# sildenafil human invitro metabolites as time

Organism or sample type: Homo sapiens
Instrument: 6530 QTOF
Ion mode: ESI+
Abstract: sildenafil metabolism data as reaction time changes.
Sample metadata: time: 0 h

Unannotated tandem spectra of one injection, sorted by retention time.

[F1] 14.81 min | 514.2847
100.0479 100
141.0721 26
285.8654 23
136.0565 17
430.5266 12
108.0408 8
289.1346 8
384.7800 7
419.1583 7
247.8450 7
247.8704 6
101.0701 6
205.0407 5
247.9146 5
287.9638 4
100.1115 4
354.0023 4
147.0675 3
382.4536 3
244.1522 3
154.0123 3
181.8672 3
278.8188 3
429.2679 3
484.7150 3

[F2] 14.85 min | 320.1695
100.0471 100
171.0663 35
214.8573 34
101.0524 25
123.0529 21
202.9049 18
184.9031 17
186.8771 16
162.9010 14
100.9514 13
218.9620 13
142.9084 13
117.0675 13
198.9318 11
122.0527 8
152.9018 7
152.9344 7
112.9603 6
146.8562 6
203.0921 5
156.0930 5
122.0839 5
125.0574 4
243.2993 4
192.9154 3
206.8383 3
103.9625 3
101.0990 3

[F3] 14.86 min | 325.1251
184.8983 100
140.9511 79
107.0836 66
125.1096 54
214.8580 52
232.8998 48
140.9138 46
220.9244 44
202.9038 35
159.8940 30
147.8976 25
220.9623 21
273.7359 16
111.8855 16
173.9771 13
129.0047 13
232.9614 10
233.0775 10
205.9783 10
113.9751 9
185.0078 8
148.9048 8
181.9444 8
200.9175 6
122.0838 6
154.0550 6
180.1651 6
227.8458 6

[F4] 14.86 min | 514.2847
100.0449 100
255.1392 49
117.0495 48
203.0893 44
190.0945 35
368.7682 24
410.7606 17
298.8825 17
291.8193 15
346.7477 13
203.1682 12
255.2511 12
250.2892 11
359.1500 9
396.6553 9
124.1510 7
346.7907 7
375.1222 7
127.0659 7
110.0976 6
278.2551 6
240.9058 6
134.0393 5
334.7076 5
354.9885 5

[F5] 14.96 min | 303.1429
107.0503 100
115.9816 71
111.9708 69
157.0495 55
125.9679 46
140.9187 42
128.9906 40
189.0527 30
140.9623 28
216.0570 28
150.9035 27
217.0437 26
115.8858 23
103.0483 21
126.9832 17
154.8698 15
135.0252 15
108.9669 15
189.0894 14
128.0694 12
255.8277 9
125.1089 9
217.9986 8
154.0057 8
204.8301 8
215.8606 8
112.0234 7
174.0836 7

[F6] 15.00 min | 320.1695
100.0475 100
152.8964 30
125.0629 25
202.9066 21
100.9882 20
238.0552 17
103.0505 16
105.0639 14
185.8816 14
144.9290 13
220.9170 12
160.9103 12
217.0553 12
220.9516 11
111.0481 8
176.9104 7
114.9170 6
163.0631 5
229.0084 5
171.0630 5
185.9370 5
100.0994 5
221.1254 5
265.1092 5
238.7994 4
105.0867 4
238.0966 4
296.3492 3

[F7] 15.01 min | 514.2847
100.0470 100
173.0195 62
328.8780 43
380.7812 32
278.8109 32
507.5862 28
329.8398 27
367.7928 25
117.0535 20
355.7779 20
355.8451 18
343.1478 14
342.8742 13
100.9782 11
215.8923 10
367.8516 9
348.7816 8
324.3062 8
361.1854 7
380.8877 7
484.1102 7
503.1747 7
399.8654 7
173.1013 7
100.1045 7
278.8836 7
322.8417 7
102.9261 6

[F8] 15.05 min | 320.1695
100.0461 100
159.8900 31
202.9074 28
153.0541 21
118.9174 17
101.0216 17
200.9084 13
116.8791 12
159.9796 12
114.9623 10
262.8832 9
152.9174 8
153.9059 8
133.8670 7
192.8429 6
100.1174 6
146.9876 5
213.8783 5
125.9735 5
164.8178 4
215.8644 4
257.8825 4
197.8538 4
101.0802 3
165.0912 3
197.0199 3
149.8150 3
173.7836 3

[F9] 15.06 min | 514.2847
100.0428 100
394.7383 49
393.0706 30
111.0929 27
113.0549 23
369.1902 22
347.7652 19
420.7934 19
185.0947 16
465.7112 14
149.9813 10
305.8745 10
394.9707 8
317.9148 7
505.9650 7
342.7886 7
242.9727 6
354.1423 6
409.2858 5
221.0904 5
348.8584 5
266.0917 5
126.9060 5
253.7897 5

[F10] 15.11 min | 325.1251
164.8675 100
128.8659 60
180.8692 50
227.0343 40
176.8911 36
205.8967 33
136.9131 31
169.8629 29
244.8762 29
160.9147 26
123.0100 25
128.9612 22
220.8818 19
107.0733 18
221.9183 18
264.1041 16
202.9100 15
128.9008 14
144.8900 12
165.0221 10
214.8484 7
139.9282 6
230.8565 6
232.8824 6
152.8995 6
140.9227 5
111.0907 5
216.2246 5

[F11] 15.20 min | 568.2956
100.0457 100
100.1103 90
137.0532 58
365.0952 38
395.1264 37
300.7943 34
113.0669 29
192.9860 28
110.0720 27
387.7164 19
312.8859 17
379.8296 16
397.1457 11
562.6431 10
416.4257 10
326.2679 10
260.8335 9
314.2182 9
171.1128 9
398.9818 9
219.1322 8
516.9822 8
483.2289 7
116.0687 7
350.3658 7
403.9647 7
240.0638 6
273.3306 6

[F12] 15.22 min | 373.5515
136.0612 100
198.8811 49
108.0444 41
204.0660 22
123.0546 18
231.8517 17
184.0818 16
178.8908 16
192.0797 14
205.0119 14
183.0771 13
145.0736 12
150.0530 12
121.0498 12
175.9667 11
109.1194 11
125.0776 10
270.8035 9
131.1009 8
119.0463 8
286.7962 7
202.8935 7
285.0309 7
116.9761 5
159.0878 5
109.0587 4
232.8415 4
251.0705 3

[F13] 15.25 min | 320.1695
100.0465 100
202.9066 53
220.9160 26
125.0590 24
128.9465 19
198.8821 15
256.8111 13
164.8984 13
128.0751 13
186.0508 12
138.9639 12
215.0085 11
209.8737 11
289.1020 7
182.9187 7
211.9106 6
118.9160 5
144.9359 5
187.9027 5
203.0072 3
221.8671 3
108.8545 3
129.0107 3
101.0432 3
247.8772 3
210.9913 3
125.0960 3
100.1178 3

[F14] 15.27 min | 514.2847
117.0501 100
129.0918 36
291.0898 25
399.7640 22
171.1003 20
269.1053 16
325.7818 13
181.0527 11
324.8873 10
227.2816 8
505.5416 7
280.8201 7
286.8681 7
396.0810 6
157.8874 6
289.7638 6
121.0411 5
229.0140 5
395.8180 5
342.8947 5
171.1748 5
228.9784 4
169.0234 4
431.5225 4
432.1312 4
182.9034 4
195.8111 4
103.9625 4

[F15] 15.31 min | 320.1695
100.0496 100
184.9414 67
160.8560 26
220.9284 24
109.0222 24
184.8927 23
217.8596 17
111.0070 17
158.8373 17
134.8949 15
152.9125 10
132.8988 8
100.8699 8
199.9029 7
100.9367 7
128.9780 7
152.9819 6
249.8807 6
314.9825 6
109.1100 5
151.1278 5
185.0156 5
254.1181 5
176.1629 5
165.8305 5
156.1798 5
244.9377 5
281.8280 4

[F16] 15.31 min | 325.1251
202.9068 100
203.8868 69
109.0613 47
165.9090 30
136.9285 26
116.9711 19
198.9017 14
124.0844 12
244.8818 11
152.8884 10
187.8737 9
244.1814 8
105.0873 8
136.9713 8
204.0807 7
265.7559 7
150.9781 7
214.8224 6
219.1710 6
214.8560 6
204.1748 6
248.0318 6
187.7817 6
113.0481 5
208.1612 5

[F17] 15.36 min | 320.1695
100.0492 100
184.8835 52
125.0539 49
144.9236 41
182.9010 39
256.8165 34
128.9468 31
214.8531 26
132.9614 22
202.9228 21
172.9289 14
147.0106 10
311.3664 7
113.9079 7
172.9695 7
285.3207 7
206.0111 6
166.1124 6
159.8929 6
147.8564 6
117.0701 5
100.0027 5
115.1577 5
132.8555 5
316.0045 4

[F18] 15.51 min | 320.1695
100.0477 100
120.9498 45
220.9128 44
107.0723 36
160.0810 35
202.9000 32
182.9058 27
157.0861 26
231.8538 24
145.1521 17
276.3188 10
120.9039 9
174.8653 8
131.8808 8
115.0342 6
159.1988 5
125.0615 5
158.0489 4
100.9697 4
176.1309 4
232.8701 4
157.1541 4
303.1381 4

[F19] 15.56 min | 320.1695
100.0485 100
202.9066 34
212.8666 29
136.0830 28
177.0164 28
127.0321 28
232.8769 25
157.8717 19
122.9394 15
197.8524 15
182.9073 13
184.9035 12
125.0632 10
109.0302 10
161.0962 10
120.0760 9
159.9009 8
121.0627 8
215.8597 7
255.8493 6
172.8604 5
274.0030 5
223.0898 5
172.8917 4

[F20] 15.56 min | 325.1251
220.9058 100
204.9113 65
202.9042 60
140.0702 59
122.9857 50
214.8546 47
282.8522 43
184.8978 42
224.9384 39
221.1271 38
244.8742 30
191.2129 29
164.8855 27
182.8625 23
176.0891 23
138.8899 22
204.9586 20
148.0891 18
146.9483 17
233.2915 17
186.0103 14
211.8781 14
232.8788 12
221.0811 11
182.9337 9
232.8437 9
288.3332 8

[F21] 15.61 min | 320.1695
100.0438 100
202.9081 49
128.9426 34
197.8600 27
258.8582 26
214.8698 25
171.0635 25
111.8907 25
239.8256 22
111.0018 15
184.9139 15
125.0672 13
171.8871 11
162.0176 11
107.9035 10
217.9768 9
123.0789 9
100.1078 8
205.8879 7
310.0459 7
239.8687 7
111.9734 5
101.9350 5
272.0544 5
132.8687 5
200.0081 5
214.9451 4
197.9171 4

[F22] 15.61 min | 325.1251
102.8555 100
244.8700 21
132.9204 20
102.9749 18
202.9032 16
144.9131 14
113.8795 9
102.9193 8
158.1970 7
150.9132 6
118.9138 5
182.9361 5
103.0189 5
103.0597 3
267.1854 3
192.8915 3
237.0047 3
246.8878 2
244.2864 2
245.1640 2

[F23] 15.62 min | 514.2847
100.0476 100
101.0419 46
151.0877 39
373.1305 33
233.0530 31
330.8394 26
117.0468 24
165.0718 21
197.0294 15
420.7318 14
283.8115 12
459.1965 12
368.7735 9
343.7793 8
485.4967 8
328.7905 7
151.1485 7
100.1329 6
211.7507 6
223.1565 5
119.1541 5
235.0348 4
420.6535 4
461.7287 4
234.2894 4
387.0685 4
458.8424 4
509.9129 4

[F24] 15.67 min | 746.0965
302.0382 100
116.0651 74
136.0736 74
523.2007 72
320.0576 57
150.0509 44
402.7616 37
354.1650 30
555.0824 28
497.1874 20
506.3388 15
489.9856 15
265.1143 15
303.0234 14
678.9471 13
445.1652 12
584.6487 12
276.0792 10
398.0201 10
302.8024 10
400.7484 9
398.0653 9
577.1414 9
553.6307 8
382.0087 8
595.0107 8
575.9921 8
178.2113 7

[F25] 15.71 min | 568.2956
100.0446 100
215.0879 47
205.8892 29
375.6812 24
175.1201 24
244.8571 21
368.7642 18
246.8812 11
277.1304 9
157.8654 8
213.9577 7
290.0854 7
147.1913 7
434.7710 6
544.4495 6
316.3452 6
395.7440 6
441.1266 6
282.9249 6
296.2014 6
246.9348 6
390.0584 6
249.9014 6
390.8846 6
509.5769 6
152.9262 5
531.8762 5
228.1095 5

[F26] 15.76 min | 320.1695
100.0459 100
202.9120 35
154.9060 22
186.9596 21
115.0516 21
152.8957 19
133.0748 15
101.0486 13
280.8733 12
140.9194 12
220.9187 11
184.9172 11
140.9636 10
153.9023 7
121.1048 7
150.8200 7
144.9309 7
230.8730 7
173.0674 5
304.8362 4
243.8393 4
117.0073 4
151.0852 3
194.8863 3
261.0645 3
115.1270 3
202.9802 3
190.9725 2

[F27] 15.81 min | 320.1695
100.0467 100
220.9258 24
108.0382 15
101.0413 13
202.9082 13
218.9200 11
172.0758 10
172.8660 9
256.8852 8
188.8573 8
156.8831 8
163.1366 8
108.9568 8
153.9067 5
171.0773 4
162.0692 4
100.1348 4
151.8884 3
174.0277 3
174.0528 3
148.8413 3
291.9034 3
157.1949 3
140.9155 3
184.8888 3
100.8631 2

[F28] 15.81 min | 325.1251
140.9438 100
176.0846 55
130.8443 43
124.0675 43
218.9372 38
110.9833 36
202.8929 28
159.0664 27
128.9490 26
160.9710 24
164.0940 22
202.9292 20
280.8315 15
263.2017 14
294.7352 9
158.8782 8
130.9983 8
168.1992 8
141.0131 7
232.8939 7
160.8063 7
244.7430 7

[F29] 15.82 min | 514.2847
100.0484 100
103.0340 81
137.0600 72
123.0460 45
410.8746 36
255.1042 34
227.1785 33
303.0003 33
388.9550 19
327.0645 17
219.0215 16
100.9042 16
192.9333 14
392.1280 14
100.0796 13
283.8741 12
288.8134 10
101.8790 10
137.0941 10
280.1332 10
192.9625 9
355.0539 8
323.0004 7
162.9149 7
448.0155 7
257.0555 7
220.0121 7
432.4108 6

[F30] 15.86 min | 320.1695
100.0459 100
101.0214 22
140.9152 21
197.8541 18
100.9447 18
180.0875 15
218.0690 13
118.0796 12
202.9113 12
103.0322 10
145.0398 9
100.0043 8
204.1398 7
125.0674 7
126.0569 6
100.0843 6
125.0962 6
109.0727 5
210.9872 5
118.9232 4
313.6835 3
145.9542 3
241.2108 3

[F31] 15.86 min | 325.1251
202.9059 100
220.9096 63
151.9132 39
214.8543 30
121.0223 29
172.8504 26
164.8666 22
152.9033 20
135.0482 17
206.8857 17
105.0729 14
105.0319 13
184.8979 13
119.0857 12
161.1685 11
271.7005 9
146.9830 7
182.8742 6
152.9556 6
313.3136 6
282.1837 5
184.9277 5
186.9060 5
202.9988 5
297.2466 5
179.9462 5
263.3163 4
266.8112 4

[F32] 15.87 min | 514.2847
117.0538 100
238.0205 42
316.1901 41
328.7379 35
236.8537 26
117.0882 24
136.0616 23
417.7435 22
147.0567 19
205.1315 16
372.1184 16
120.0744 15
258.8709 13
257.8228 12
159.1079 11
276.8831 10
141.9541 9
363.7775 9
238.9485 9
209.0370 7
260.0124 7
410.2201 7
313.0631 6
468.6675 6
131.0636 6
225.7723 5
435.3741 5
348.2154 5

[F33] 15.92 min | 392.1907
100.0455 100
242.8339 45
136.9329 37
300.0146 23
243.9745 22
198.9589 20
274.8394 20
232.8571 18
112.9002 16
150.0533 16
284.0296 15
130.9481 12
292.8611 12
212.8580 11
190.9380 11
189.0598 10
242.8843 8
302.8391 8
216.8706 8
276.8341 7
278.1035 7
250.9455 6
209.0710 5
212.9120 5
306.8470 4
171.9546 4
242.9551 4
376.8764 4

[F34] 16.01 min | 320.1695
100.0462 100
125.0613 28
144.9126 25
120.9842 23
127.0198 23
145.0621 20
220.9214 19
140.9172 18
151.0309 18
169.0565 17
202.9082 16
154.9743 13
130.9153 12
122.0575 11
226.9285 8
100.9115 7
155.8619 7
159.0127 6
214.8723 6
157.1024 6
232.2436 6
121.1134 4
273.8230 3
125.1426 3
153.8984 3
141.0682 3
204.2402 3

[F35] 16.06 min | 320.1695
100.0478 100
112.9666 33
202.9026 31
101.0585 25
149.0490 18
171.0658 14
173.0903 14
142.9507 13
134.8923 9
188.9224 9
217.0553 8
153.9894 7
152.9089 7
204.0945 7
153.1748 6
171.0986 6
132.9128 6
102.9747 6
215.8572 4
100.8826 4
113.0356 4
243.9468 4
169.1682 4
100.9034 4
163.1597 3
100.1275 3
273.7661 3
214.2695 2

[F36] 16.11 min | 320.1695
100.0465 100
125.0601 79
202.9111 73
101.0476 57
184.8966 50
275.8387 42
143.0116 39
189.1269 33
124.9964 29
114.9212 24
159.8940 22
204.9091 21
216.9233 21
140.9508 17
182.9176 17
204.8122 14
186.9299 13
198.8965 10
182.9743 9
190.9292 8
198.9351 7
225.0290 6
161.0187 6
219.7617 6
184.9579 6
193.7989 6
285.8500 6
204.8454 6

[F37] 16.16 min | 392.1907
136.0625 100
149.0224 76
302.0446 66
106.0094 49
254.8395 42
292.8399 41
215.8584 39
150.0538 39
232.8743 35
119.0316 32
174.8734 32
271.7903 29
223.0980 24
216.8922 24
176.9984 22
152.9049 22
128.8748 21
151.0351 21
287.0729 21
120.0447 20
198.8791 19
348.7435 19
100.0525 14
380.8159 13
286.7966 13
176.8906 13
254.7922 9
115.0045 9

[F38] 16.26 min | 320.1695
100.0460 100
202.9043 20
142.9191 18
142.8878 16
101.0545 15
202.0928 12
214.8499 10
157.9431 7
195.7733 6
162.9001 5
225.8183 4
158.8878 3
246.2492 3
275.7541 3
202.9838 3
136.9277 3
113.9021 3
158.9173 3
151.8256 2
173.9049 2

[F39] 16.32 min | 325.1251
202.9053 100
295.1216 36
124.9337 24
140.8692 21
126.8677 20
187.8666 14
166.8612 13
212.9158 11
180.9021 10
221.9012 8
210.8916 7
166.8904 6
290.7003 5
259.2353 5
184.8905 5
156.9185 4
178.9059 4
140.9527 4
187.9702 4
203.1943 4
212.0112 4
296.3492 4

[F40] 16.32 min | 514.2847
117.0539 100
262.9821 47
110.0601 41
278.8096 23
339.7342 19
377.7529 16
304.7581 16
368.7871 15
409.8151 9
332.2191 8
110.1231 7
136.1046 6
238.2490 6
327.7068 6
489.7593 5
495.2477 5
160.9515 5
261.2026 5
415.9514 5
214.9050 4
228.8175 4
491.5826 4
125.0747 4
394.4579 4
448.9153 4
477.3076 4

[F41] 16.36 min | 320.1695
100.0468 100
131.0408 24
144.9088 23
197.8687 21
202.9037 18
200.7686 17
174.8859 16
182.9010 13
276.8286 13
113.8729 12
149.0111 10
256.8256 9
171.0537 9
148.0485 8
148.8336 7
254.8365 7
207.2496 7
123.1043 7
100.1143 5
172.8970 5
144.9541 5
254.8686 5
140.9052 4
138.9672 4
122.1216 4
149.0515 4
213.9598 3
237.2031 3

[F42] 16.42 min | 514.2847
100.0489 100
123.0481 40
136.0619 28
471.1663 28
299.0857 25
102.0175 16
232.8614 15
405.7488 11
101.0424 11
354.7881 8
318.9370 7
242.9225 7
156.0222 7
176.2216 5
249.8562 5
385.9768 5
253.0404 5
415.1413 5
313.3288 5
359.2399 4
310.9435 4
371.7982 4
422.4047 4
361.8141 4
457.1886 4
296.6843 4

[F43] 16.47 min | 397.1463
136.0569 100
204.1049 55
273.8289 49
232.8611 48
271.8406 44
185.0910 41
150.0466 39
193.1037 34
165.0605 34
218.9159 29
232.0012 29
228.9650 29
251.0660 27
158.9574 24
266.9084 23
232.0765 17
338.9554 13
209.9792 10
165.1020 9
325.1415 9
301.0880 9
140.0657 8
159.0020 6
132.0515 6
177.9628 5
201.2284 5
334.6867 5
198.8198 5

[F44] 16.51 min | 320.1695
202.9047 100
100.0463 85
142.9326 67
124.1116 51
140.9220 38
171.0600 34
220.9229 28
195.8574 24
160.0731 19
128.8669 18
100.8977 15
160.8001 14
182.9017 14
100.1149 14
214.8819 14
128.9666 13
200.9272 13
146.9275 11
186.9042 11
117.8722 8
147.1233 7
119.9615 6
135.0754 6
273.9272 6

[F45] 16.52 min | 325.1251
202.9085 100
220.9204 99
151.8908 80
113.0580 62
180.8849 39
212.8522 29
131.0151 27
267.8510 26
204.9300 19
155.8614 15
108.1390 13
238.7529 11
138.9245 10
114.9442 9
268.0909 9
197.0949 8
145.1393 8
188.8974 8
296.7336 8
135.9347 8
199.8463 8

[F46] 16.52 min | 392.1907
100.0434 100
138.9578 46
136.9292 39
178.8874 39
136.0612 35
174.0275 25
148.0742 23
147.8558 20
246.9234 18
137.0612 17
332.8914 13
327.9880 13
214.8636 11
105.0276 10
124.0755 9
300.8401 8
287.3085 7
100.0924 7
298.0437 6
224.9675 5
234.1020 5
294.7345 5
372.3337 5
263.9711 5
125.0683 5
373.3926 4
139.0457 4
328.8058 4

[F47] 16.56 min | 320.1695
100.0475 100
125.0575 28
256.8300 17
112.9866 10
178.9087 8
189.9302 7
178.9525 7
103.8869 6
172.1125 5
296.2606 4
198.7728 4
232.8660 3
283.8434 3
249.1870 3
157.9085 3
186.9316 3
185.1949 2
133.0271 2
113.0328 2
296.1028 2

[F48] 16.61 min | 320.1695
100.0459 100
202.9090 43
175.0538 27
156.9943 23
110.9750 17
122.9888 16
100.9729 15
171.0650 14
125.0588 12
146.9786 10
134.8913 9
215.8533 9
220.9241 8
197.8496 7
160.9098 6
104.9812 5
123.0268 5
112.8971 4
101.0454 4
171.1149 3
204.1583 3
118.9671 3
242.2418 3
100.1227 2
200.9258 2
273.2644 2
300.2641 2

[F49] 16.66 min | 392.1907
100.0477 100
136.0549 81
118.9178 64
216.8919 39
198.8835 33
145.0183 30
173.0392 28
350.7773 26
218.8621 24
270.7855 24
210.9949 23
240.8576 21
214.8597 21
232.8660 21
126.0626 20
260.8845 18
217.8955 18
101.0719 15
234.8763 14
152.9003 12
292.8561 12
302.7889 10
232.9011 10
254.0803 9
222.9743 9
271.1195 8
121.8309 8
198.1727 7

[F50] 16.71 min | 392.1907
136.0602 100
164.9052 78
312.0638 70
100.0445 57
118.9211 53
232.8779 49
207.1343 47
190.0597 33
129.8945 30
134.8965 30
186.0540 28
256.1826 28
218.9266 28
240.8539 26
204.8492 23
165.0660 23
150.0534 21
298.9279 21
238.8591 21
240.9649 20
214.9639 19
125.0579 19
186.0838 17
195.9008 16
263.8414 15
190.0851 14
215.1804 14
217.0186 13

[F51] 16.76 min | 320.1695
100.0445 100
128.8676 31
220.9132 26
110.0669 26
144.9547 22
107.0818 20
214.8600 19
151.0363 19
160.9144 18
101.0486 17
226.8920 16
100.8629 14
129.0686 13
186.8334 12
231.8539 10
197.8473 10
136.9315 10
224.8564 9
100.0151 8
206.0419 7
256.8293 7
130.8787 7
132.9171 6
129.0940 5
148.8280 5
101.8562 5
156.8796 4
133.1592 3
